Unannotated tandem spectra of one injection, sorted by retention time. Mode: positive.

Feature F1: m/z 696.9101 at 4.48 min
87.0462	14
89.0620	60
95.0508	6
133.0885	100
134.0921	7
137.0620	11
155.0733	17
175.0995	6
177.1152	34
180.1044	6
199.1001	13
217.1090	7
239.1531	6
243.1278	8
261.1368	10
283.1820	6
287.1541	9
305.1634	14
331.1812	8
349.1909	14
375.2090	8
393.2160	16
419.2361	7
437.2454	17
463.2619	7
481.2708	26
525.2976	20
569.3248	14

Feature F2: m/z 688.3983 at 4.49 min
89.0620	56
111.0475	11
133.0879	100
134.0911	10
177.1160	40
180.1052	33
217.1071	14
221.1417	11
243.1279	12
261.1347	13
283.1823	10
287.1526	9
301.1588	14
305.1623	16
343.1713	10
344.1788	25
349.1895	22
375.2044	18
393.2168	30
437.2436	31
468.2585	78
469.2612	21
481.2730	42
525.2982	27
569.3206	20
593.3431	76
594.3463	34
595.3472	10

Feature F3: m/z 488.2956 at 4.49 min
89.0617	3
110.0737	5
126.0936	5
133.0884	4
166.0883	3
168.1050	6
178.1007	25
179.1052	3
180.1056	22
181.1068	3
184.1136	5
196.1113	100
197.1146	10
251.0900	4
277.1005	4
287.1472	3
345.1503	16
346.1509	4
347.1671	3
349.1897	4
361.1932	5
393.2158	3
437.2457	4
472.2545	3
474.3661	4
481.2694	4
486.5933	7
488.2962	19

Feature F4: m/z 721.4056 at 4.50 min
87.0460	2
89.0616	6
131.0738	1
133.0887	12
137.0623	1
155.0737	2
177.1156	5
180.1045	1
217.1093	2
243.1278	2
261.1371	2
287.1538	2
305.1627	4
331.1799	1
349.1892	3
393.2172	3
437.2448	5
481.2719	6
482.2732	1
525.2969	5
526.3049	1
569.3253	3
613.3486	1
718.3949	16
718.8969	12
719.3968	5
719.8920	2
721.4025	100

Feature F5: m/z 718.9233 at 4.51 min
87.0462	11
89.0617	56
111.0469	9
113.0619	7
131.0721	8
133.0882	100
137.0615	9
155.0726	10
177.1161	35
180.1053	10
199.1001	16
217.1100	7
221.1432	7
239.1535	8
243.1283	7
261.1364	11
287.1541	10
305.1634	22
327.2079	8
331.1801	12
349.1887	22
375.2058	8
393.2180	21
437.2434	27
481.2714	24
525.2990	24
569.3207	11
613.3511	9

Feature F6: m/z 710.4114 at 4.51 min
87.0460	20
89.0618	62
111.0458	12
131.0732	11
133.0885	100
134.0929	7
155.0717	6
175.1001	7
177.1155	41
180.1057	20
195.1277	8
243.1268	10
261.1345	12
287.1548	10
305.1604	18
331.1790	9
349.1898	23
371.2342	7
375.2069	6
393.2149	25
437.2437	28
481.2704	31
482.2722	8
525.2953	22
526.3019	8
569.3237	21
613.3488	10
706.8800	7

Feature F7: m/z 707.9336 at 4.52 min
87.0460	16
89.0616	64
95.0521	9
111.0453	10
131.0725	15
133.0882	100
134.0925	12
137.0616	10
155.0736	12
175.1002	11
177.1154	38
180.1061	32
195.1254	11
217.1089	13
239.1500	11
243.1274	13
261.1361	13
287.1566	18
305.1633	25
331.1776	10
349.1932	20
393.2177	21
437.2457	38
481.2694	42
525.2980	45
569.3256	22
613.3531	14
706.3802	8

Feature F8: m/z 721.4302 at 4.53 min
87.0462	15
89.0621	74
95.0511	5
111.0469	10
131.0733	9
133.0887	100
134.0935	8
137.0628	12
155.0733	13
175.0995	7
177.1154	30
180.1069	7
199.1003	8
221.1416	7
239.1547	7
287.1556	10
305.1610	5
331.1810	8
349.1921	7
375.2094	8
393.2159	10
437.2437	9
481.2679	8
525.2970	8
569.3251	7
718.3932	28
718.8942	19
719.3967	11

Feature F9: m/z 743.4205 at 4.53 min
87.0461	1
89.0619	7
131.0735	1
133.0886	11
137.0627	1
155.0731	1
177.1157	4
180.1057	1
217.1096	1
221.1425	1
261.1363	2
287.1515	1
305.1638	3
349.1889	3
375.2095	1
393.2170	4
437.2442	4
438.2468	1
481.2699	4
525.2954	6
526.2961	1
569.3230	3
613.3495	1
740.4073	14
740.9092	12
741.4088	6
741.9113	2
743.4158	100

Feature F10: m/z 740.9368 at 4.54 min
87.0461	17
89.0616	55
111.0473	8
113.0630	7
131.0731	9
133.0886	100
137.0611	7
155.0748	13
175.1001	9
177.1158	43
180.1053	12
199.1014	7
221.1427	8
239.1544	8
243.1273	9
261.1344	11
287.1551	9
305.1652	17
331.1805	10
349.1885	19
375.2078	9
393.2176	25
419.2360	11
437.2456	28
481.2706	29
525.2990	31
569.3210	15
613.3484	8

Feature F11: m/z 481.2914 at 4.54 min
87.0465	34
89.0615	90
111.0453	38
113.0617	27
126.0955	26
133.0878	100
137.0620	23
155.0745	21
161.0999	22
166.0892	21
168.1044	43
177.1151	23
180.1045	97
185.1364	21
225.1318	20
227.1469	23
243.1480	19
267.1237	20
283.1730	22
296.1113	24
307.1778	19
308.1747	22
325.1883	56
343.1981	28
349.1834	20
381.2544	20
445.2656	37
479.2700	21

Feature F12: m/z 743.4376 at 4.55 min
87.0461	13
89.0618	62
99.0463	7
111.0463	8
113.0618	7
131.0727	8
133.0885	100
134.0930	6
137.0634	9
155.0729	7
175.0997	6
177.1156	38
180.1055	7
199.1003	8
243.1276	8
261.1361	6
305.1625	6
331.1820	8
349.1903	11
375.2085	6
393.2157	9
437.2415	10
481.2706	14
525.2972	11
569.3231	6
740.4084	34
740.9091	18
741.4101	13

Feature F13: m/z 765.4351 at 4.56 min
87.0464	1
89.0621	7
133.0885	15
144.0795	1
155.0738	2
177.1153	6
180.1055	2
217.1092	2
261.1357	3
305.1628	3
349.1915	4
375.2084	1
393.2179	4
419.2375	1
420.2346	1
437.2436	4
438.2469	2
481.2706	5
482.2735	1
525.2978	5
526.2985	2
569.3241	3
613.3490	2
762.4211	16
762.9230	11
763.4250	6
763.9261	2
765.4301	100

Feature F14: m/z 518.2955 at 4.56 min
89.0619	8
126.0938	4
133.0890	9
155.0725	4
166.0904	21
168.1052	7
180.1053	19
196.1027	5
210.1164	6
303.1757	9
305.1635	5
315.1746	6
334.2086	8
357.1873	17
374.1881	4
375.1987	79
376.2033	19
393.2157	8
398.3527	5
437.2427	10
481.2708	8
482.2759	4
500.2842	100
501.2886	31
502.2912	5
515.9462	11
516.2803	13
516.6133	6

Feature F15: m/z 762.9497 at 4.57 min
87.0459	18
89.0617	43
111.0474	8
131.0729	10
133.0888	100
134.0921	7
155.0728	11
175.1002	8
177.1158	35
180.1066	12
199.0995	7
221.1435	7
243.1263	8
261.1342	11
295.1501	7
305.1625	15
327.2062	9
331.1812	10
349.1915	18
375.2066	8
393.2177	23
420.2353	12
437.2441	23
481.2690	30
525.2949	24
526.3024	8
569.3221	17
613.3560	13

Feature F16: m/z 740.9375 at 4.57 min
87.0463	14
89.0616	55
111.0450	6
113.0611	6
131.0723	9
133.0890	100
134.0918	8
137.0626	9
155.0736	11
175.0988	8
177.1157	34
180.1044	10
199.1021	6
221.1423	5
239.1539	9
287.1547	6
295.1518	6
305.1636	6
331.1821	9
349.1927	6
375.2034	7
393.2163	6
420.2345	9
437.2434	8
463.2627	6
481.2708	7
525.2982	9
569.3220	7

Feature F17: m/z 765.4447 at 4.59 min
87.0463	17
89.0617	52
111.0470	9
113.0628	7
131.0737	13
133.0890	100
134.0925	9
137.0626	9
155.0732	13
175.1013	7
177.1155	44
180.1058	8
199.0997	9
243.1274	7
283.1805	9
305.1628	7
331.1822	8
349.1895	7
393.2182	11
419.2318	7
420.2359	10
437.2453	14
481.2683	14
525.2971	11
569.3261	12
762.4235	31
762.9216	23
763.4268	10

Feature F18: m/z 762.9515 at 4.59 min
87.0461	11
89.0617	57
95.0526	6
111.0458	7
113.0616	8
131.0726	10
133.0886	100
134.0924	8
137.0618	9
155.0740	6
175.1007	9
177.1160	41
180.1064	9
181.0900	5
195.1268	6
221.1424	7
243.1280	10
283.1810	8
287.1539	8
331.1808	6
393.2187	6
419.2336	7
437.2463	6
463.2569	6
481.2706	8
525.2953	12
569.3231	8
613.3522	8

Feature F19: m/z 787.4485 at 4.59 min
87.0457	2
89.0618	7
133.0887	13
155.0725	2
177.1158	6
180.1060	2
217.1121	2
243.1249	1
261.1357	2
305.1644	3
331.1804	1
349.1893	4
375.2098	2
393.2159	5
437.2451	5
438.2467	2
481.2715	5
525.2989	5
526.3041	2
569.3236	4
570.3284	2
613.3553	2
657.3784	1
784.4335	13
784.9372	12
785.4370	5
785.9332	3
787.4434	100

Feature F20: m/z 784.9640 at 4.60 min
87.0463	9
89.0619	50
113.0624	9
131.0728	6
133.0885	100
155.0730	11
175.0995	8
177.1163	30
180.1042	13
221.1415	7
239.1527	6
243.1259	8
261.1373	8
283.1792	6
287.1526	6
305.1618	14
327.2098	6
331.1800	8
349.1908	20
375.2096	8
393.2163	16
394.2257	6
419.2329	9
437.2462	20
481.2727	25
525.2964	22
569.3270	13
613.3558	9

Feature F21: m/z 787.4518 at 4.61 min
87.0466	4
89.0616	15
111.0467	2
131.0723	3
133.0892	23
134.0921	3
155.0731	3
175.0985	3
177.1153	10
180.1059	5
199.1045	2
221.1415	2
287.1542	2
305.1619	3
331.1810	2
349.1911	4
393.2209	4
437.2436	6
463.2635	2
481.2692	5
525.2994	4
569.3233	5
613.3506	2
784.4374	13
784.9362	9
785.4443	6
785.9380	2
787.4429	100

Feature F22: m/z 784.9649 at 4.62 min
87.0453	10
89.0623	55
131.0732	13
133.0887	100
137.0630	12
144.0791	7
155.0727	13
166.0913	8
175.1002	8
177.1157	41
180.1056	22
199.1006	8
221.1447	11
239.1528	9
243.1265	8
261.1375	6
283.1798	9
287.1556	10
305.1699	6
305.1834	7
331.1784	11
393.2173	6
419.2389	9
437.2379	11
481.2744	11
525.2974	12
569.3244	10
613.3548	7

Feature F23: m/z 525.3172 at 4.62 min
73.0314	7
87.0465	22
89.0619	100
95.0513	11
99.0465	9
111.0457	12
113.0609	14
127.0783	6
131.0725	7
133.0884	91
137.0626	19
139.0782	8
155.0728	18
168.1034	7
177.0807	14
177.1155	26
180.1060	45
192.0917	37
199.1014	9
209.0851	7
234.1040	16
239.1556	7
243.1267	7
279.1227	7
287.1544	12
293.1413	6
342.1647	8
481.2717	10

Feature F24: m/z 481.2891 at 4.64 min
145.1045	57
157.1050	37
159.1202	57
161.1361	56
171.1198	45
173.1364	58
187.1521	63
197.1371	38
213.1324	33
217.1268	38
227.1477	43
233.1584	54
243.1431	57
245.1590	43
257.1594	33
281.1953	33
297.2279	35
303.1649	44
309.1909	70
315.2392	100
323.2096	36
327.2017	43
339.2393	49
341.2180	34
357.2495	33
369.2143	48
375.2598	47
385.2441	44

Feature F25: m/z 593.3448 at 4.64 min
180.1065	2
343.1723	48
344.1801	100
345.1837	25
346.1855	3
468.2583	22
469.2652	21
470.2724	15
471.2750	3
591.3287	3
593.3437	45

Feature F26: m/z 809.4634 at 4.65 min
87.0468	6
89.0615	30
111.0471	4
113.0616	4
131.0739	4
133.0889	53
134.0922	5
137.0623	5
155.0758	3
175.1012	6
177.1158	19
180.1048	10
181.1047	3
221.1447	4
243.1281	4
283.1815	4
349.1917	4
393.2140	5
419.2298	4
463.2623	6
481.2742	6
507.2897	4
525.2967	7
657.3760	3
806.4519	12
806.9481	8
807.4493	8
809.4570	100

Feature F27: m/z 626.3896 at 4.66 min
89.0623	15
124.0833	5
126.0950	4
133.0892	20
177.1179	5
180.1057	31
181.1092	4
301.1592	9
303.1762	9
305.1913	4
329.1583	6
343.1730	17
344.1798	32
345.1837	13
468.2592	71
469.2636	24
470.2707	9
479.0010	4
498.2446	5
541.0193	11
559.0349	5
593.3445	63
594.3478	20
595.3578	10
622.0413	5
623.0434	100
623.3320	5
624.0447	29

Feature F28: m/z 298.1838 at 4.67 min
83.0876	67
108.0833	14
122.0988	9
124.0784	18
126.0943	58
127.0959	9
132.0828	8
134.0998	12
148.0788	9
152.0735	31
160.0804	13
166.0896	93
178.0903	25
180.1059	37
181.1104	8
198.1172	14
211.1268	23
212.1351	25
213.1430	31
224.1386	9
225.1429	27
226.1499	20
227.1606	12
267.1552	8
271.1505	19
272.1579	33
285.1662	100
286.1704	21

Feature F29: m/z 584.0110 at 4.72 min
87.0458	21
89.0607	80
99.0446	11
111.0449	21
113.0615	20
126.0926	20
131.0710	16
133.0875	100
134.0906	22
137.0609	40
155.0718	16
166.0889	19
168.1026	19
177.1152	27
180.1040	64
181.0867	16
181.1047	12
267.1221	14
297.1197	15
331.2034	34
437.2396	15
456.2889	56
457.2917	26
481.2631	16
525.2870	12
569.3224	23
581.3705	84
582.3773	24

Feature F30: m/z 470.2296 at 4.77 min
89.0602	9
119.0878	3
123.0416	3
123.0834	4
126.0915	4
133.0868	6
137.0596	3
161.1326	4
166.0866	3
168.1014	9
180.1023	22
181.0855	3
181.1038	3
209.0821	7
211.0882	3
228.1136	4
251.1250	5
267.1203	4
281.1367	3
282.1577	3
283.1163	3
285.1282	4
317.1505	4
345.1457	100
346.1500	23
347.1547	8
467.2563	3
468.2495	3

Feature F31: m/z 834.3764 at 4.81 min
89.0604	7
115.0749	4
126.0947	3
129.1018	4
133.0866	15
168.1023	4
180.1023	100
181.1042	13
209.0789	8
293.1816	4
305.1883	13
306.1882	3
347.1625	3
367.1678	3
427.2254	3
443.2241	4
455.2327	4
459.2223	6
481.2599	4
525.2925	7
530.1979	19
531.2006	6
569.3094	3
830.7867	4
831.1245	6
831.4554	7
832.1335	4
832.4587	8

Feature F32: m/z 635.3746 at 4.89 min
123.0399	4
126.0920	7
137.0597	3
168.1026	9
180.1014	22
181.0787	3
182.1182	5
197.0789	8
204.0617	3
209.0771	6
217.0997	4
255.1173	6
293.1818	3
303.1705	6
305.1896	4
327.1385	4
329.1464	15
329.1822	100
330.1577	7
330.1860	22
331.1896	5
341.1493	4
343.1635	4
344.1716	6
468.2494	4
632.3275	4
633.3227	10
635.3813	3

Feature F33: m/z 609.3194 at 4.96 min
89.0592	7
124.0754	5
133.0845	11
144.0750	5
166.0879	5
168.1005	2
177.1110	5
180.1000	100
181.1034	8
182.0802	3
287.1378	2
303.1667	30
304.1700	7
305.1796	3
317.1454	4
319.1607	4
347.1607	2
484.2355	4
609.3196	2

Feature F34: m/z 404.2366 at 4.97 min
81.0698	11
83.0856	11
108.0793	33
110.0707	14
126.0909	25
145.0987	21
147.1147	18
150.0888	37
159.1149	14
162.1000	19
168.0995	100
169.1009	20
171.1150	15
180.1004	38
183.1154	13
185.1297	10
211.1170	17
225.1313	18
275.1692	15
307.2373	10
323.2357	17
327.1776	23
345.1889	19
351.2276	11
353.2415	28
373.1820	18
390.2105	46
391.2179	15

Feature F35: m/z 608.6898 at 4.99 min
73.0277	3
87.0424	4
89.0589	16
102.0661	5
124.0783	10
133.0843	20
134.0875	2
146.0903	2
155.0963	3
177.1096	9
180.0992	100
181.1021	8
221.1354	2
303.1649	12
305.1809	5
317.1441	2
484.2719	2

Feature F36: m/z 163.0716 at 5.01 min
77.0372	39
91.0505	4
95.0473	15
97.0218	3
105.0321	100
106.0325	3
106.0471	3
161.0930	3

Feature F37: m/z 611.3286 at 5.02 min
124.0748	3
133.0829	3
164.0673	2
180.0979	100
181.1014	11
182.0772	3
287.1336	2
303.1632	20
304.1656	4
305.1783	5
484.2323	6
485.2348	2

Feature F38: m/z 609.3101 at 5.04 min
124.0724	3
164.0672	3
180.0971	100
181.1003	10
182.0766	5
287.1311	4
303.1619	22
304.1642	4
305.1755	3
317.1407	2
484.2304	9
485.2333	3

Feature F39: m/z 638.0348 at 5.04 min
73.0267	10
80.0530	19
87.0422	15
89.0575	64
102.0654	32
111.0690	7
113.0574	8
117.0897	8
123.0392	8
124.0765	23
126.0874	7
133.0822	100
134.0851	8
144.0733	7
146.0895	11
155.0957	13
166.0846	11
168.0975	17
177.1068	58
180.0979	43
209.0717	10
221.1325	11
261.1026	9
303.1609	13
305.1764	8
329.1455	7
331.1538	17
468.2393	12

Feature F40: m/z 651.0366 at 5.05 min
73.0272	5
80.0526	12
87.0427	13
89.0573	63
102.0656	23
111.0707	5
113.0541	4
123.0373	4
124.0769	26
131.0657	7
133.0822	100
134.0864	8
146.0902	14
155.0951	11
166.0851	5
168.0998	10
177.1071	42
178.1130	3
180.0982	22
195.0956	4
221.1342	7
289.1457	6
293.1761	3
295.1397	4
331.1544	4
345.1736	4
401.1620	3
508.2335	5

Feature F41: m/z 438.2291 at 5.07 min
118.0631	3
130.0623	56
131.0650	8
138.0888	10
166.0815	2
180.0990	4
185.1033	16
186.1084	2
199.1192	13
200.1208	2
227.1498	5
255.1445	100
256.1466	18

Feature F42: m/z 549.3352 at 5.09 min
299.1716	46
300.1791	100
301.1826	20
424.2529	13
425.2603	23
426.2642	7
549.3347	36

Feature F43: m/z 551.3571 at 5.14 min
89.0598	8
102.0678	3
124.0804	3
126.0916	3
133.0858	8
177.1118	3
180.1015	2
299.1752	21
300.1824	46
301.1899	60
302.1934	10
424.2574	5
425.2641	9
426.2739	100
427.2773	29
428.2815	4
549.3409	13
551.3566	65

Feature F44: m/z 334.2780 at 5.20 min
91.0557	86
92.0588	7
242.2145	100
243.2181	14
334.2779	94

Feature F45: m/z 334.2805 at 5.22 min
91.0563	90
92.0592	6
97.0671	3
123.0823	2
242.2160	100
243.2198	14
334.2801	98

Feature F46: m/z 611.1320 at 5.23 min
73.0304	13
80.0564	11
87.0462	11
89.0616	50
102.0699	20
111.0747	3
117.0919	3
124.0835	24
131.0726	5
133.0888	69
134.0927	4
144.0807	5
146.0974	10
148.0794	7
155.1022	7
166.0896	22
167.0945	4
168.1052	15
175.1002	4
177.1157	25
178.1187	4
180.1058	100
181.1088	10
221.1423	6
275.1803	4
291.1775	3
293.1903	9
305.1909	8

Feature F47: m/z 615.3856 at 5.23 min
73.0306	5
80.0575	7
87.0459	10
89.0617	35
102.0699	14
111.0755	3
117.0924	3
124.0828	14
126.0951	3
131.0723	4
133.0887	54
134.0910	4
144.0800	6
146.0972	7
155.1013	6
166.0937	6
168.1081	6
175.1000	3
177.1153	25
180.1057	100
181.1090	13
188.1072	4
221.1435	6
305.1916	9
306.1956	3
393.2197	3
430.2810	4
613.3555	3

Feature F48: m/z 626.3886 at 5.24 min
73.0312	11
80.0563	13
87.0457	12
89.0618	62
102.0698	28
113.0619	4
117.0939	6
124.0830	33
131.0718	8
133.0887	100
134.0917	6
144.0797	15
146.0963	15
155.1021	12
166.0925	12
168.1098	9
177.1158	50
178.1184	6
180.1047	15
188.1055	6
192.1054	7
209.1330	4
221.1422	10
334.2191	19
335.2194	4
541.0189	9
623.0427	85
624.0439	22

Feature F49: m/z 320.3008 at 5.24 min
91.0561	62
92.0629	3
97.0676	4
105.0736	3
109.0681	3
123.0826	8
137.0995	2
139.0783	3
159.1234	3
168.1053	3
177.0936	3
182.1064	2
194.1237	2
210.2242	5
212.2413	2
228.2369	100
229.2407	13
263.1684	4
265.1094	3
320.3008	97

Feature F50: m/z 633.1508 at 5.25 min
73.0312	21
80.0571	15
87.0475	14
89.0626	80
90.0653	4
102.0706	35
103.0414	3
111.0752	4
115.0788	4
117.0942	4
124.0846	37
131.0740	8
133.0898	100
134.0938	6
144.0809	8
146.0979	15
155.1036	10
159.1057	3
166.0947	6
168.1116	5
175.1005	3
177.1171	41
178.1189	3
180.1061	5
188.1100	3
221.1441	9
331.1782	3
437.2475	3

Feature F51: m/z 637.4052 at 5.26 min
73.0308	13
80.0572	15
87.0466	12
89.0623	67
102.0709	32
111.0766	4
117.0937	5
124.0844	34
131.0754	6
133.0896	100
134.0941	5
144.0809	19
146.0977	20
155.1037	10
166.0944	9
168.1110	8
175.1026	6
177.1175	57
178.1207	5
180.1070	14
188.1094	9
190.1260	5
210.1215	5
221.1446	13
283.1815	5
347.1730	5
393.2220	7
437.2531	6

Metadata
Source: Homo sapiens
Acquired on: maXis
Preparation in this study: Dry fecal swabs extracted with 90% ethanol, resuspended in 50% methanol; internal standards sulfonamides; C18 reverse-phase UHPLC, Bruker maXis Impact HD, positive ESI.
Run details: material: feces (swab extract); method: C18 RP-UHPLC, positive ESI, Bruker maXis Impact HD; extract: 90% ethanol, resuspended in 50% methanol
Title: feeding study
MassIVE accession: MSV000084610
